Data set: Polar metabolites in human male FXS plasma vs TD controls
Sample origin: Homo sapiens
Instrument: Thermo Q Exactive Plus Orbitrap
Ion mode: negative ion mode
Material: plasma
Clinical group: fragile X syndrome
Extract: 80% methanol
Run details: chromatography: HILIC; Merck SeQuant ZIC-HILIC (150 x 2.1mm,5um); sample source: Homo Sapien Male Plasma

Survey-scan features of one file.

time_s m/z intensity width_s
478 254.016 7.3e5 13
478 213.077 1.4e5 16
478 132.038 1.0e5 13
478 255.014 7.7e4 4
478 156.943 7.1e4 7
478 333.008 2.8e5 13
479 310.115 7.6e5 9
479 298.989 2.3e5 23
479 417.188 1.8e5 22
479 171.005 1.6e5 11
479 155.946 1.4e5 34
479 131.053 1.2e5 10
479 229.083 1.2e5 26
479 127.039 1.0e5 43
479 248.080 1.0e5 31
479 178.072 9.8e4 9
479 341.150 8.1e4 10
479 294.179 7.6e4 40
479 318.096 7.3e4 6
479 412.103 7.0e4 16
479 90.043 6.9e4 6
479 231.099 6.6e4 23
479 310.126 3.9e5 9
479 283.114 2.6e5 7
480 169.097 4.9e5 14
480 118.979 3.7e5 23
480 148.990 3.0e5 20
480 139.006 1.9e5 28
480 220.101 1.8e5 10
480 238.128 1.6e5 31
480 82.945 1.0e5 10
481 283.030 6.0e5 13
481 268.104 3.7e5 8
481 546.173 2.3e5 12
481 280.979 1.0e5 19
481 463.094 9.7e4 12
482 83.012 4.8e5 26
482 72.992 4.1e5 27
482 359.120 4.0e5 14
482 445.083 3.7e5 13
